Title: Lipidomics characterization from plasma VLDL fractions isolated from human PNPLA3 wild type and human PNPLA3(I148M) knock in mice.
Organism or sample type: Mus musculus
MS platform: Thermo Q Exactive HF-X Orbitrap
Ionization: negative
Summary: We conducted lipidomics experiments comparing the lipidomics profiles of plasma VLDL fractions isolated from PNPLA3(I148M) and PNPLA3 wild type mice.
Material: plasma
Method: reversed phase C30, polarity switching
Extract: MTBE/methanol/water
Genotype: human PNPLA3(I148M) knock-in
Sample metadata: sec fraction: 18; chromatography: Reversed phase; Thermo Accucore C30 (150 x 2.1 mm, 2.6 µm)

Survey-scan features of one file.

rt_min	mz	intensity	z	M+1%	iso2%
22.32	356.9794	6.1e4	-	-	-
22.33	719.5868	1.1e5	-	-	-
22.33	429.1356	7.0e4	-	-	-
22.35	653.6088	1.3e5	-	-	-
22.35	253.0890	9.3e4	-	-	-
22.35	294.0978	7.6e4	-	-	-
22.35	710.6503	6.8e4	-	-	-
22.36	763.6047	9.1e4	-	-	-
22.38	333.9385	9.5e4	-	-	-
22.38	221.1543	7.3e4	-	-	-
22.39	426.9852	1.0e5	-	-	-
22.39	247.0940	9.9e4	-	-	-
22.39	557.5033	8.6e4	-	-	-
22.39	737.5818	8.6e4	-	-	-
22.39	372.1269	7.9e4	-	-	-
22.39	329.1582	7.5e4	-	-	-
22.39	309.1711	6.8e4	-	-	-
22.41	522.9114	9.0e4	-	-	-
22.41	510.4980	7.5e4	-	-	-
22.41	494.8527	6.3e4	-	-	-
22.42	486.9515	8.5e4	-	-	-
22.42	212.9876	7.8e4	-	-	-
22.45	248.8271	1.0e5	-	-	-
22.45	756.9450	9.9e4	-	-	-
22.45	229.1084	6.5e4	-	-	-
22.47	713.6211	1.2e5	-	-	-
22.47	466.9446	1.0e5	-	-	-
22.47	402.9848	8.0e4	-	-	-
22.47	245.9889	7.6e4	-	-	-
22.48	640.5955	2.0e5	-	-	-
22.48	679.6621	1.3e5	-	-	-
22.48	594.9641	1.1e5	-	-	-
22.48	863.8436	1.0e5	-	-	-
22.48	891.8746	1.0e5	-	-	-
22.48	525.4711	8.7e4	-	-	-
22.50	514.4545	1.2e5	-	-	-
22.50	793.6293	1.1e5	-	-	-
22.50	514.9211	1.1e5	-	-	-
22.50	204.9701	8.7e4	-	-	-
22.51	212.9107	1.2e5	-	-	-
22.51	606.8495	7.9e4	-	-	-
22.53	556.8710	1.3e5	-	-	-
22.53	838.9485	1.1e5	-	-	-
22.53	426.9511	1.1e5	-	-	-
22.53	780.7517	1.1e5	-	-	-
22.53	840.9456	8.6e4	-	-	-
22.53	386.1299	7.8e4	-	-	-
22.54	269.1402	1.2e5	-	-	-
22.54	456.8979	9.7e4	-	-	-
22.54	585.5351	9.4e4	-	-	-
22.54	588.8356	9.1e4	-	-	-
22.54	460.8920	8.2e4	-	-	-
22.56	300.9761	1.2e5	-	-	-
22.56	458.8948	1.2e5	-	-	-
22.56	548.8824	6.9e4	-	-	-
22.56	664.6713	6.7e4	-	-	-
22.57	779.7498	1.4e5	-	-	-
22.57	243.0603	1.1e5	-	-	-
22.57	329.1585	9.2e4	-	-	-
22.59	798.6072	1.5e5	-	-	-
22.59	262.0752	9.5e4	-	-	-
22.59	344.0911	9.5e4	-	-	-
22.59	227.1151	8.9e4	-	-	-
22.59	331.1127	8.1e4	-	-	-
22.59	485.1623	6.8e4	-	-	-
22.60	835.8122	1.3e5	-	-	-
22.60	248.8296	1.2e5	-	-	-
22.60	707.6929	1.1e5	-	-	-
22.60	249.2137	9.6e4	-	-	-
22.62	311.1691	1.9e5	-	-	-
22.62	492.8563	1.2e5	-	-	-
22.62	375.1642	1.1e5	-	-	-
22.62	230.0414	1.0e5	-	-	-
22.62	570.8896	8.3e4	-	-	-
22.63	399.9600	9.7e4	-	-	-
22.63	362.8762	8.9e4	-	-	-
22.65	807.7808	1.3e5	-	-	-
22.65	229.1074	7.1e4	-	-	-
22.66	249.0094	1.6e5	-	-	-
22.66	763.6047	8.6e4	-	-	-
22.67	248.7298	1.4e5	-	-	-
22.67	231.0486	9.7e4	-	-	-
22.73	250.9806	1.4e5	-	-	-
22.73	317.0823	1.3e5	-	-	-
22.73	286.1163	1.3e5	-	-	-
22.73	383.3534	1.1e5	-	-	-
22.73	227.1150	7.5e4	-	-	-
22.73	470.9133	7.0e4	-	-	-
22.75	421.9427	2.0e5	-	-	-
22.75	691.6981	2.0e5	-	-	-
22.75	762.6033	2.0e5	-	-	-
22.75	294.9531	1.8e5	-	-	-
22.75	565.5572	1.8e5	-	-	-
22.75	411.3850	1.8e5	-	-	-
22.75	204.9701	1.7e5	-	-	-
22.75	743.5959	1.7e5	-	-	-
22.75	296.8902	1.6e5	-	-	-
22.75	524.5135	1.4e5	-	-	-
22.75	301.0767	1.3e5	-	-	-
22.75	557.9174	1.3e5	-	-	-
22.75	229.0508	1.2e5	-	-	-
22.75	538.5291	1.2e5	-	-	-
22.75	213.0991	1.0e5	-	-	-
22.75	1011.8727	1.0e5	-	-	-
22.75	393.1303	9.6e4	-	-	-
22.75	407.1456	9.4e4	-	-	-
22.75	385.1347	9.2e4	-	-	-
22.75	497.4586	8.7e4	-	-	-
22.75	266.9104	8.6e4	-	-	-
22.75	606.9493	8.2e4	-	-	-
22.76	677.6827	2.1e5	-	-	-
22.76	649.6518	2.1e5	1	49	-
22.76	310.9314	2.0e5	-	-	-
22.76	401.9259	2.0e5	-	-	-
22.76	301.1155	2.0e5	-	-	-
22.76	264.9345	1.9e5	-	-	-
22.76	273.1206	1.8e5	-	-	-
22.76	455.4112	1.7e5	-	-	-
22.76	334.9978	1.7e5	-	-	-
22.76	314.1089	1.7e5	-	-	-
22.76	386.1300	1.7e5	-	-	-
22.76	470.9726	1.5e5	-	-	-
22.76	265.9508	1.4e5	-	-	-
22.76	327.0927	1.3e5	-	-	-
22.76	294.0976	1.3e5	-	-	-
22.76	400.1089	1.3e5	-	-	-
22.76	469.4268	1.3e5	-	-	-
22.76	304.1266	1.3e5	-	-	-
22.76	376.9040	1.3e5	-	-	-
22.76	567.5373	1.2e5	-	-	-
22.76	736.5858	1.2e5	-	-	-
22.76	468.8973	1.2e5	-	-	-
22.76	255.1099	9.7e4	-	-	-
22.76	329.0712	9.1e4	-	-	-
22.76	398.8873	8.9e4	-	-	-
22.76	803.8246	8.5e4	-	-	-
22.76	301.5269	7.4e4	-	-	-
22.78	397.3690	2.1e5	-	-	-
22.78	482.4665	2.0e5	-	-	-
22.78	346.9976	2.0e5	-	-	-
22.78	621.6199	1.9e5	1	53	-
22.78	224.9272	1.9e5	-	-	-
22.78	439.8890	1.8e5	-	-	-
22.78	593.5891	1.8e5	-	-	-
22.78	208.0493	1.6e5	-	-	-
22.78	356.1193	1.6e5	-	-	-
22.78	435.8944	1.6e5	-	-	-
22.78	444.8920	1.5e5	-	-	-
22.78	514.8940	1.5e5	-	-	-
22.78	535.9353	1.5e5	-	-	-
22.78	343.9261	1.5e5	-	-	-
22.78	469.9136	1.4e5	-	-	-
22.78	241.0946	1.4e5	-	-	-
22.78	719.7302	1.3e5	-	-	-
22.78	402.8853	1.3e5	-	-	-
22.78	400.9100	1.3e5	-	-	-
22.78	536.8850	1.2e5	-	-	-
22.78	457.1673	1.2e5	-	-	-
22.78	457.9193	1.2e5	-	-	-
22.78	365.1351	1.2e5	-	-	-
22.78	341.1082	1.1e5	-	-	-
22.78	735.7250	1.1e5	-	-	-
22.78	267.0104	1.1e5	-	-	-
22.78	364.8784	1.0e5	-	-	-
22.78	332.9225	1.0e5	-	-	-
22.78	221.1543	1.0e5	-	-	-
22.78	525.9059	9.9e4	-	-	-
22.78	588.8353	9.6e4	-	-	-
22.78	291.0866	9.6e4	-	-	-
22.78	277.0713	9.1e4	-	-	-
22.78	202.9287	8.7e4	-	-	-
22.78	341.1585	8.6e4	-	-	-
22.79	321.9440	2.0e5	-	-	-
22.79	292.0903	1.8e5	-	-	-
22.79	705.7139	1.8e5	-	-	-
22.79	707.6934	1.7e5	-	-	-
22.79	578.8696	1.6e5	-	-	-
22.79	521.9145	1.6e5	-	-	-
22.79	428.1017	1.6e5	-	-	-
22.79	218.0780	1.6e5	-	-	-
22.79	225.8970	1.5e5	-	-	-
22.79	455.1517	1.5e5	-	-	-
22.79	286.0270	1.5e5	-	-	-
22.79	651.6312	1.4e5	1	60	-
22.79	664.6706	1.4e5	-	-	-
22.79	507.8765	1.3e5	-	-	-
22.79	595.5684	1.3e5	-	-	-
22.79	329.1583	1.3e5	-	-	-
22.79	727.6009	1.3e5	-	-	-
22.79	371.1689	1.3e5	-	-	-
22.79	375.1642	1.2e5	-	-	-
22.79	244.1067	1.1e5	-	-	-
22.79	538.9604	1.1e5	-	-	-
22.79	508.8940	1.1e5	-	-	-
22.79	323.9094	1.1e5	-	-	-
22.79	747.7612	1.0e5	-	-	-
22.79	323.0358	1.0e5	-	-	-
22.79	297.1531	9.2e4	-	-	-
22.79	763.6067	9.2e4	-	-	-
22.79	479.9006	8.4e4	-	-	-
22.79	212.9109	6.3e4	-	-	-
22.81	483.4427	2.0e5	-	-	-
22.81	253.0889	1.9e5	-	-	-
22.81	303.1316	1.3e5	-	-	-
22.81	229.0374	1.2e5	-	-	-
22.81	257.1257	1.1e5	-	-	-
22.81	458.8949	1.1e5	-	-	-
22.81	315.1035	1.0e5	-	-	-
22.81	646.8576	1.0e5	-	-	-
22.81	737.5822	9.9e4	-	-	-
22.81	542.8562	9.8e4	-	-	-
22.81	719.5870	9.5e4	-	-	-
22.81	342.0535	8.7e4	-	-	-
22.81	237.0874	7.4e4	-	-	-
22.82	457.3890	1.8e5	-	-	-
22.82	539.5054	1.5e5	-	-	-
22.82	607.6049	1.4e5	-	-	-
22.82	733.7457	9.3e4	-	-	-
22.82	227.0928	6.9e4	-	-	-
22.84	852.9646	1.5e5	-	-	-
22.84	229.9374	1.0e5	-	-	-
22.84	529.4722	9.6e4	-	-	-
22.84	490.8590	8.5e4	-	-	-
22.84	836.8154	7.7e4	-	-	-
22.85	361.1483	1.2e5	-	-	-
22.85	472.9362	1.1e5	-	-	-
22.86	752.7215	1.7e5	-	-	-
22.86	269.1400	1.3e5	-	-	-
22.86	863.8427	1.3e5	-	-	-
22.86	557.5031	1.3e5	-	-	-
22.86	346.8721	1.1e5	-	-	-
22.86	257.9396	9.2e4	-	-	-
22.86	262.9895	9.0e4	-	-	-
22.86	544.9674	9.0e4	-	-	-
22.88	696.6588	1.8e5	-	-	-
22.88	780.7526	1.5e5	-	-	-
22.88	522.9110	1.1e5	-	-	-
22.88	358.0866	9.8e4	-	-	-
22.88	854.9620	9.4e4	-	-	-
22.89	262.0752	1.3e5	-	-	-
22.91	793.6307	1.3e5	-	-	-
22.91	208.0724	9.5e4	-	-	-
22.91	427.1066	7.8e4	-	-	-
22.92	500.9066	1.4e5	-	-	-
22.92	838.9482	9.5e4	-	-	-
22.92	426.4044	9.3e4	-	-	-
22.92	239.1294	6.9e4	-	-	-
22.94	510.4978	7.4e4	-	-	-
22.95	219.1093	6.9e4	-	-	-
22.95	203.0205	5.6e4	-	-	-
22.97	542.4863	1.0e5	-	-	-
22.97	362.8760	9.1e4	-	-	-
22.97	467.9483	8.7e4	-	-	-
22.97	301.5261	7.0e4	-	-	-
22.97	586.9038	6.1e4	-	-	-
22.97	572.8219	6.0e4	-	-	-
22.98	525.4711	8.6e4	-	-	-
22.98	542.8557	7.5e4	-	-	-
23.00	315.1035	8.0e4	-	-	-
23.01	835.8128	1.4e5	-	-	-
23.01	535.9353	1.1e5	-	-	-
23.04	891.8746	1.1e5	-	-	-
23.04	585.5352	9.0e4	-	-	-
23.04	756.9457	8.8e4	-	-	-
23.05	426.9853	1.1e5	-	-	-
23.07	572.8878	1.2e5	-	-	-
23.07	681.6406	8.0e4	-	-	-
23.07	257.9394	7.8e4	-	-	-
23.07	201.1129	7.4e4	-	-	-
23.08	250.1602	8.8e4	-	-	-
23.08	247.7945	8.6e4	-	-	-
23.08	301.0765	8.5e4	-	-	-
23.08	727.6003	8.0e4	-	-	-
23.10	230.0414	9.1e4	-	-	-
23.10	200.9190	8.5e4	-	-	-
23.10	613.5660	8.3e4	-	-	-
23.10	892.8789	7.7e4	-	-	-
23.11	508.8940	9.4e4	-	-	-
23.11	202.9179	8.3e4	-	-	-
23.13	863.8433	1.4e5	-	-	-
23.13	421.9426	9.9e4	-	-	-
23.13	208.0493	8.7e4	-	-	-
23.13	249.0146	8.4e4	-	-	-
23.13	586.9027	7.2e4	-	-	-
23.14	378.9186	1.2e5	-	-	-
23.14	586.8383	1.2e5	-	-	-
23.14	522.9106	1.1e5	-	-	-
23.14	301.5267	7.8e4	-	-	-
23.14	524.5131	7.0e4	-	-	-
23.16	249.0231	1.1e5	-	-	-
23.16	247.0940	1.0e5	-	-	-
23.17	286.1160	1.1e5	-	-	-
23.17	485.1617	8.1e4	-	-	-
23.17	497.4401	7.9e4	-	-	-
23.17	213.0991	6.9e4	-	-	-
23.20	635.6362	7.3e4	-	-	-
23.21	331.1128	1.0e5	-	-	-
23.21	297.1532	7.2e4	-	-	-
23.23	492.8561	1.1e5	-	-	-
23.23	691.6983	1.0e5	-	-	-
23.23	458.8950	9.4e4	-	-	-
23.24	329.1585	1.0e5	-	-	-
23.24	327.0925	7.6e4	-	-	-
23.26	588.8354	1.2e5	-	-	-
23.26	840.9462	9.6e4	-	-	-
23.26	225.8970	8.7e4	-	-	-
23.26	570.5171	8.1e4	-	-	-
23.26	486.9524	6.2e4	-	-	-
23.27	836.8159	1.2e5	-	-	-
23.27	384.0837	1.1e5	-	-	-
23.27	529.4722	6.2e4	-	-	-
23.29	224.9272	1.6e5	-	-	-
23.29	358.0866	1.0e5	-	-	-
23.29	315.1035	1.0e5	-	-	-
23.29	854.9608	7.6e4	-	-	-
23.29	472.4069	7.4e4	-	-	-
23.30	237.0876	6.7e4	-	-	-
23.30	243.1026	6.5e4	-	-	-
23.30	460.8916	6.5e4	-	-	-
23.32	315.0819	1.2e5	-	-	-
23.32	891.8740	9.9e4	-	-	-
23.32	557.5035	9.7e4	-	-	-
23.33	262.0751	1.9e5	-	-	-
23.33	346.8721	1.3e5	-	-	-
23.33	258.1212	9.3e4	-	-	-
23.33	439.8892	9.2e4	-	-	-
23.35	578.8701	9.6e4	-	-	-
23.35	494.9709	9.6e4	-	-	-
23.35	375.1641	8.5e4	-	-	-
23.35	212.9876	6.7e4	-	-	-
23.35	229.1312	5.7e4	-	-	-
23.36	835.8130	1.3e5	-	-	-
23.36	579.5727	9.7e4	-	-	-
23.36	606.8488	9.2e4	-	-	-
23.36	269.1401	8.8e4	-	-	-
23.36	618.8689	7.9e4	-	-	-
23.36	383.3531	7.4e4	-	-	-
23.36	525.4709	7.1e4	-	-	-
23.38	249.0082	1.6e5	-	-	-
23.38	793.6303	1.2e5	-	-	-
23.38	486.4235	1.1e5	-	-	-
23.38	250.1607	9.7e4	-	-	-
23.38	317.9657	8.9e4	-	-	-
23.38	426.4037	7.9e4	-	-	-
23.38	504.8772	6.7e4	-	-	-
23.39	542.4863	1.3e5	-	-	-
23.39	919.9057	7.6e4	-	-	-
23.41	257.9395	9.1e4	-	-	-
23.41	399.1505	7.6e4	-	-	-
23.41	239.1293	7.5e4	-	-	-
23.41	300.1313	7.2e4	-	-	-
23.42	719.5869	1.2e5	-	-	-
23.42	529.4724	1.0e5	-	-	-
23.42	230.0414	9.0e4	-	-	-
23.42	257.1257	9.0e4	-	-	-
23.42	325.0335	6.7e4	-	-	-
23.44	458.3925	7.5e4	-	-	-
23.44	227.1150	6.4e4	-	-	-
23.45	594.9637	1.4e5	-	-	-
23.45	807.7808	1.3e5	-	-	-
23.45	453.1360	7.2e4	-	-	-
23.46	472.9361	1.0e5	-	-	-
23.46	852.9647	1.0e5	-	-	-
23.46	421.9429	8.7e4	-	-	-
23.46	707.6937	8.5e4	-	-	-
23.46	620.8645	8.5e4	-	-	-
23.46	342.0536	8.1e4	-	-	-
23.46	262.9896	7.9e4	-	-	-
23.46	208.0493	7.3e4	-	-	-
23.48	236.9299	1.2e5	-	-	-
23.48	247.7941	9.5e4	-	-	-
23.48	456.8981	8.9e4	-	-	-
23.48	892.8786	8.8e4	-	-	-
23.48	780.7527	7.7e4	-	-	-
23.49	301.5262	8.4e4	-	-	-
23.49	334.9975	7.3e4	-	-	-
23.49	219.1093	5.6e4	-	-	-
23.51	264.9344	1.1e5	-	-	-
23.51	358.0865	1.0e5	-	-	-
23.51	246.1212	8.4e4	-	-	-
23.52	793.6296	1.2e5	-	-	-
23.52	426.9852	1.1e5	-	-	-
23.52	331.1128	1.1e5	-	-	-
23.52	808.7839	9.3e4	-	-	-
23.52	572.8878	9.1e4	-	-	-
23.52	219.0983	7.4e4	-	-	-
23.52	202.9179	6.9e4	-	-	-
23.54	303.1318	9.6e4	-	-	-
23.54	506.8719	9.4e4	-	-	-
23.57	249.1498	1.2e5	-	-	-
23.57	854.9626	8.2e4	-	-	-
23.58	625.5772	1.4e5	-	-	-
23.58	248.7300	1.4e5	-	-	-
23.58	249.2137	1.2e5	-	-	-
23.58	440.4195	1.0e5	-	-	-
23.58	737.5821	9.2e4	-	-	-
23.58	341.1083	8.6e4	-	-	-
23.60	262.1238	1.1e5	-	-	-
23.60	458.8951	9.8e4	-	-	-
23.60	212.9876	8.3e4	-	-	-
